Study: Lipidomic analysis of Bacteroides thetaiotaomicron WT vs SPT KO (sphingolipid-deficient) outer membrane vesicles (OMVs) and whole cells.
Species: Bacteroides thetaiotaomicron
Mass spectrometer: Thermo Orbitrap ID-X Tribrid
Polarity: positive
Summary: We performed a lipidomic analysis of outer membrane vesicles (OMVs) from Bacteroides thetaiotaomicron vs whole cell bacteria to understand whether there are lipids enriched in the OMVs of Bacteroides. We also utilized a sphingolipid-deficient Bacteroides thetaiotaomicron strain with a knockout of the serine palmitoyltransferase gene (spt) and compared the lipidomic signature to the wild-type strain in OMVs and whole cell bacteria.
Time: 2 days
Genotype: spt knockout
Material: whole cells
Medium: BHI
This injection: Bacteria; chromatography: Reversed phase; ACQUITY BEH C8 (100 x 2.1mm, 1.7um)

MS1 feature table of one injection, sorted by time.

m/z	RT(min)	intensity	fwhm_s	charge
310.936	0.34	4.8e4	3	-
222.112	0.35	5.4e4	6	-
290.177	0.38	5.4e4	2	2
224.128	0.42	1.9e5	155	-
453.238	0.42	1.1e5	2	-
278.233	0.42	9.6e4	6	-
260.222	0.42	6.5e4	6	-
504.265	0.42	5.3e4	6	-
289.223	0.43	2.6e5	2	-
302.207	0.43	2.3e5	2	-
247.178	0.43	1.8e5	2	-
347.211	0.43	2.4e5	2	-
316.223	0.43	1.2e5	2	-
860.367	0.44	1.8e5	2	-
274.158	0.44	1.5e5	2	-
379.238	0.44	1.6e5	2	-
264.853	0.45	3.1e5	1	-
365.106	0.45	2.4e5	2	-
206.894	0.45	2.4e5	1	-
894.363	0.45	1.4e5	2	-
270.156	0.45	8.7e4	2	-
795.459	0.46	3.2e5	1	-
758.628	0.46	3.2e5	1	-
766.616	0.46	3.2e5	2	-
773.494	0.46	3.1e5	1	-
783.551	0.46	3.1e5	1	-
790.503	0.46	3.0e5	1	-
781.554	0.46	2.7e5	1	-
791.465	0.46	2.7e5	1	-
842.399	0.46	2.6e5	1	-
778.595	0.46	2.4e5	1	-
785.548	0.46	2.4e5	1	-
786.509	0.46	2.3e5	1	-
390.709	0.46	2.3e5	1	-
902.353	0.46	2.0e5	2	-
972.293	0.46	1.9e5	1	-
844.396	0.46	1.8e5	1	-
856.376	0.46	1.8e5	1	-
797.456	0.46	1.8e5	1	-
792.501	0.46	1.7e5	1	-
914.335	0.46	1.7e5	2	-
778.523	0.46	1.6e5	1	-
858.373	0.46	1.5e5	1	-
783.479	0.46	1.4e5	1	-
789.468	0.46	1.4e5	1	-
444.674	0.46	1.4e5	1	-
836.407	0.46	1.2e5	1	-
392.706	0.46	1.1e5	1	-
510.621	0.46	1.0e5	1	-
362.827	0.46	5.0e4	1	-
664.117	0.47	5.7e4	3	1
346.197	0.49	5.6e4	2	1
377.142	0.49	4.9e4	3	-
348.070	0.49	8.2e4	4	-
289.089	0.49	6.3e4	3	-
314.207	0.49	6.2e4	3	1
245.063	0.49	5.8e4	3	-
333.116	0.49	5.4e4	3	-
254.161	0.52	1.5e5	4	-
290.086	0.55	5.5e4	2	-
252.109	0.56	1.6e5	2	-
251.150	0.58	1.5e5	2	1
328.150	0.61	5.0e4	2	-
289.089	0.62	5.3e4	2	-
509.220	0.63	3.1e5	1	1
344.228	0.63	3.1e5	2	-
371.228	0.63	3.1e5	1	1
446.260	0.63	2.8e5	1	1
553.247	0.63	2.5e5	1	-
459.280	0.63	2.4e5	2	1
636.344	0.63	2.3e5	2	1
229.155	0.63	2.2e5	2	-
465.194	0.63	2.2e5	2	-
261.123	0.63	2.2e5	1	-
333.116	0.63	2.0e5	2	-
347.211	0.63	2.0e5	2	1
270.192	0.63	1.9e5	2	-
474.255	0.63	1.9e5	1	1
262.201	0.63	1.9e5	2	-
227.079	0.63	1.9e5	1	-
322.213	0.63	1.7e5	1	-
327.201	0.63	1.6e5	2	-
298.097	0.63	1.6e5	1	-
437.236	0.63	1.4e5	1	-
481.262	0.63	1.3e5	1	1
328.160	0.63	1.3e5	2	-
300.202	0.63	1.2e5	1	-
305.157	0.63	1.2e5	2	-
399.186	0.63	1.1e5	2	-
402.234	0.63	1.1e5	1	-
525.288	0.63	1.1e5	2	-
317.121	0.63	1.0e5	1	-
262.165	0.63	9.9e4	1	-
273.095	0.63	9.8e4	1	-
283.105	0.63	9.7e4	1	-
430.228	0.63	9.2e4	1	-
597.273	0.63	9.0e4	1	-
296.197	0.63	8.9e4	1	-
232.145	0.63	8.4e4	1	-
355.160	0.63	8.4e4	1	-
304.177	0.63	8.3e4	2	-
326.207	0.63	7.9e4	2	-
243.053	0.63	7.6e4	1	-
232.191	0.63	7.1e4	2	-
506.317	0.63	6.4e4	2	-
249.061	0.63	6.4e4	2	-
329.200	0.63	6.1e4	2	-
386.202	0.63	6.0e4	1	-
282.120	0.63	5.8e4	2	-
495.241	0.63	5.7e4	1	-
497.236	0.63	5.7e4	1	-
539.268	0.63	5.7e4	1	-
361.147	0.63	5.0e4	2	-
518.281	0.63	1.5e5	2	1
444.244	0.63	8.5e4	2	-
400.218	0.63	8.4e4	2	-
622.365	0.63	7.5e4	2	-
301.119	0.63	6.0e4	2	-
290.233	0.63	5.2e4	2	-
488.270	0.64	9.2e4	4	1
292.248	0.65	5.1e4	7	-
608.385	0.66	3.0e5	2	1
294.227	0.66	8.8e4	4	1
288.217	0.66	8.1e4	4	1
532.296	0.66	5.8e4	4	-
320.243	0.66	5.7e4	3	-
652.412	0.69	8.0e4	4	1
222.112	1.09	5.4e4	43	-
246.206	1.95	1.6e5	24	-
372.187	2.24	7.3e4	28	-
416.213	2.30	1.3e5	19	-
264.217	2.35	7.7e4	30	-
460.239	2.36	1.3e5	18	1
228.196	2.40	1.1e5	26	-
388.254	2.43	6.0e4	19	1
504.265	2.45	2.2e5	15	1
490.286	2.50	6.1e4	13	1
548.291	2.50	1.7e5	10	1
432.280	2.50	1.4e5	16	-
534.312	2.55	8.8e4	8	1
476.307	2.55	2.6e5	10	1
260.222	2.55	2.5e5	40	-
592.318	2.57	9.3e4	7	1
521.336	2.60	7.7e4	6	-
578.338	2.62	6.5e4	5	1
292.248	2.66	1.7e5	20	-
564.359	2.69	2.8e5	4	1
267.110	2.69	6.2e4	8	1
245.128	2.69	9.5e4	8	1
226.141	2.71	5.5e4	16	-
489.315	2.71	5.8e4	3	2
608.385	2.74	1.8e5	3	1
256.227	2.76	1.7e5	7	1
288.253	2.76	1.5e5	7	-
511.328	2.76	5.4e4	2	2
652.411	2.79	1.1e5	3	1
696.438	2.84	7.4e4	2	1
286.238	2.88	1.1e5	18	1
402.250	2.90	5.1e4	7	1
256.227	2.91	1.5e5	5	1
224.128	2.94	1.3e5	3	-
318.264	2.95	2.0e5	7	1
300.253	2.95	5.3e4	6	1
423.275	2.95	5.0e4	2	2
224.128	2.96	1.3e5	56	-
445.288	2.97	5.4e4	2	2
467.302	2.99	7.0e4	2	2
265.097	2.99	4.9e4	4	-
243.120	3.00	1.9e5	3	1
318.264	3.03	1.5e5	3	1
489.315	3.03	7.6e4	2	2
398.239	3.03	6.7e4	8	1
300.253	3.03	5.2e4	4	1
511.328	3.05	6.0e4	2	2
323.206	3.06	2.3e5	8	1
533.341	3.06	5.4e4	2	2
270.243	3.07	2.4e5	4	1
302.269	3.07	2.0e5	4	1
345.188	3.08	6.0e4	8	1
367.233	3.13	8.4e4	5	1
304.248	3.13	5.4e4	5	1
384.259	3.14	1.1e5	4	1
331.209	3.14	7.8e4	5	1
243.120	3.14	2.8e5	2	1
239.070	3.15	5.4e4	4	-
336.274	3.16	8.6e4	2	-
254.173	3.16	2.1e5	7	1
332.279	3.17	1.1e5	3	1
257.136	3.17	7.7e4	2	-
222.146	3.17	6.7e4	9	-
456.280	3.17	6.4e4	3	-
236.168	3.17	5.4e4	16	-
300.253	3.17	5.2e4	4	-
412.254	3.18	4.9e4	6	1
500.307	3.20	6.7e4	3	1
828.927	3.22	6.3e4	4	2
544.333	3.23	6.5e4	2	-
420.259	3.23	4.8e4	3	-
388.235	3.23	1.4e5	2	1
254.223	3.23	9.5e4	9	1
410.216	3.23	5.4e4	2	-
688.874	3.23	5.3e4	4	-
236.168	3.24	6.8e4	7	-
442.301	3.25	1.7e5	2	1
470.296	3.25	7.7e4	2	1
466.228	3.25	1.8e5	2	1
449.202	3.25	8.2e4	2	1
471.184	3.25	6.5e4	2	1
688.372	3.25	5.5e4	4	-
410.275	3.25	5.3e4	3	-
266.173	3.26	1.2e5	6	1
464.286	3.26	1.1e5	2	1
514.322	3.27	1.2e5	2	1
284.258	3.27	2.3e5	4	1
316.285	3.27	2.0e5	3	1
454.301	3.27	1.6e5	3	1
257.136	3.28	6.3e4	2	-
558.349	3.29	1.5e5	4	1
508.312	3.29	1.1e5	2	1
249.196	3.29	6.7e4	3	-
731.858	3.29	6.1e4	2	2
385.177	3.30	1.1e5	2	-
602.375	3.31	1.5e5	2	1
552.338	3.31	1.2e5	2	1
560.364	3.31	5.0e4	6	1
646.401	3.32	1.3e5	4	1
398.275	3.33	2.8e5	5	1
596.364	3.33	1.1e5	4	1
604.391	3.33	5.2e4	6	1
381.249	3.33	2.2e5	5	1
690.428	3.33	8.7e4	4	1
236.072	3.33	6.7e4	8	-
399.178	3.34	3.0e5	3	1
362.160	3.34	2.9e5	3	1
640.390	3.34	8.6e4	3	1
367.115	3.34	5.9e4	4	-
394.223	3.34	4.8e4	3	1
337.198	3.35	8.3e4	4	1
674.432	3.35	2.3e5	4	1
442.301	3.36	2.9e5	3	1
241.141	3.36	9.8e4	7	-
684.417	3.36	5.6e4	4	-
346.295	3.36	5.0e4	4	1
509.352	3.37	1.5e5	2	1
257.136	3.37	1.4e5	3	1
718.459	3.37	1.3e5	4	1
371.062	3.37	6.0e4	6	-
425.275	3.37	5.8e4	4	1
794.511	3.37	1.2e5	4	1
236.162	3.38	2.4e5	4	-
762.485	3.38	5.0e4	4	1
229.180	3.38	4.8e4	4	-
389.251	3.39	8.5e4	5	1
345.085	3.39	6.6e4	8	-
261.110	3.39	2.5e5	6	1
366.107	3.39	8.6e4	7	-
535.239	3.40	5.7e4	3	1
426.074	3.40	5.4e4	5	-
557.221	3.41	9.9e4	3	-
717.388	3.41	5.1e4	2	2
357.188	3.41	6.0e4	4	1
352.233	3.41	4.9e4	4	-
268.238	3.43	1.5e5	3	1
368.264	3.43	1.5e5	4	1
730.953	3.43	4.8e4	2	2
941.036	3.44	2.5e5	2	2
238.178	3.44	1.3e5	3	1
406.186	3.44	1.2e5	3	1
356.280	3.44	7.8e4	3	-
227.070	3.44	7.5e4	6	-
316.285	3.45	3.2e5	3	1
298.274	3.45	1.3e5	2	1
351.238	3.45	9.8e4	4	1
330.300	3.45	9.4e4	3	1
344.212	3.45	8.3e4	2	-
267.243	3.45	4.8e4	2	-
396.259	3.45	8.8e4	4	1
752.943	3.45	8.4e4	4	2
280.188	3.46	1.6e5	3	1
293.085	3.46	1.4e5	5	-
473.272	3.46	1.2e5	4	1
588.396	3.46	5.5e4	4	1
227.212	3.47	1.1e5	3	1
652.866	3.47	2.0e5	2	2
795.475	3.47	9.9e4	2	2
373.186	3.48	2.4e5	3	1
328.285	3.48	1.0e5	3	1
658.044	3.48	7.3e4	3	3
258.243	3.48	5.1e4	3	-
360.311	3.49	1.9e5	3	1
390.212	3.49	7.6e4	4	1
249.055	3.49	4.9e4	4	-
254.173	3.49	1.2e5	2	-
307.096	3.49	6.2e4	2	-
643.257	3.50	1.8e5	3	1
566.281	3.50	1.1e5	2	1
456.317	3.51	2.3e5	4	1
501.267	3.51	1.8e5	4	1
572.364	3.51	4.8e4	4	1
294.204	3.51	5.8e4	2	-
291.217	3.51	5.0e4	3	-
922.041	3.52	1.7e5	4	2
292.227	3.52	6.0e4	3	-
615.698	3.52	5.6e4	3	-
744.750	3.53	1.0e5	3	3
794.786	3.53	6.2e4	2	3
244.191	3.54	1.9e5	2	1
258.206	3.54	1.8e5	2	1
208.170	3.54	1.1e5	2	-
240.196	3.54	9.3e4	3	-
273.206	3.54	8.1e4	2	-
615.029	3.54	7.9e4	3	3
259.190	3.54	6.7e4	2	-
315.178	3.54	5.0e4	4	-
241.180	3.54	4.9e4	2	-
425.311	3.55	1.8e5	4	1
334.201	3.55	1.6e5	2	1
544.369	3.55	5.0e4	3	-
298.178	3.55	1.2e5	3	-
242.211	3.55	5.8e4	3	-
211.169	3.56	3.2e5	2	1
872.973	3.56	1.9e5	2	2
869.964	3.56	1.3e5	2	2
880.955	3.56	1.3e5	2	2
883.963	3.56	8.7e4	2	2
255.159	3.56	7.9e4	3	-
229.180	3.56	7.0e4	3	-
588.396	3.56	5.8e4	3	1
404.337	3.57	1.7e5	3	1
441.189	3.57	7.6e4	2	-
385.218	3.57	7.5e4	3	-
632.422	3.57	6.1e4	3	-
266.152	3.57	5.7e4	3	-
330.300	3.57	3.1e5	3	1
765.366	3.57	9.7e4	2	1
312.290	3.57	9.4e4	3	-
487.288	3.57	5.7e4	2	-
480.259	3.57	5.1e4	2	-
729.294	3.58	2.7e5	2	1
652.318	3.58	2.7e5	2	1
602.411	3.59	1.5e5	3	1
287.185	3.59	1.6e5	4	1
374.327	3.59	1.3e5	2	1
252.193	3.59	1.2e5	2	-
646.437	3.59	1.1e5	3	1
580.297	3.59	6.5e4	2	-
230.212	3.59	5.0e4	2	-
451.230	3.60	2.8e5	2	1
309.167	3.60	2.1e5	3	1
294.204	3.60	1.6e5	2	-
429.248	3.60	1.5e5	2	1
300.157	3.60	7.5e4	2	-
342.300	3.60	7.5e4	2	-
739.419	3.60	6.1e4	2	3
411.238	3.60	5.9e4	2	-
690.464	3.60	5.9e4	3	1
262.178	3.60	5.4e4	3	-
298.199	3.60	5.0e4	2	-
427.231	3.60	4.8e4	4	-
426.306	3.61	2.3e5	3	1
371.239	3.61	9.9e4	3	-
223.133	3.61	9.9e4	4	-
237.233	3.61	6.9e4	2	-
233.154	3.61	6.3e4	2	-
311.185	3.61	5.5e4	3	-
529.262	3.61	2.1e5	4	1
354.212	3.61	9.1e4	3	-
534.255	3.61	7.9e4	2	-
449.253	3.61	6.3e4	2	-
398.311	3.61	5.5e4	5	-
401.241	3.62	9.5e4	2	-
272.258	3.62	7.8e4	3	-
250.112	3.62	6.9e4	2	-
471.235	3.62	5.9e4	2	-
243.084	3.62	5.7e4	4	-
449.215	3.62	5.7e4	2	-
241.086	3.62	5.2e4	4	-
510.306	3.63	3.0e5	2	1
257.222	3.63	1.2e5	3	-
243.099	3.63	9.5e4	2	-
379.195	3.63	6.2e4	2	-
317.136	3.63	6.1e4	3	-
609.387	3.63	2.9e5	2	1
332.162	3.63	2.2e5	2	-
233.190	3.63	2.1e5	3	-
514.359	3.63	1.5e5	4	1
260.258	3.63	1.3e5	2	-
274.086	3.63	1.2e5	2	-
437.215	3.63	6.6e4	3	-
277.143	3.63	6.4e4	2	-
493.280	3.63	6.1e4	2	-
815.331	3.64	1.7e5	2	1
293.232	3.64	8.3e4	3	1
264.157	3.64	6.0e4	5	-
242.175	3.65	1.7e5	4	1
295.227	3.65	1.5e5	3	1
554.333	3.65	1.4e5	2	1
738.355	3.65	2.7e5	2	1
354.285	3.65	6.1e4	6	-
598.359	3.65	6.0e4	2	-
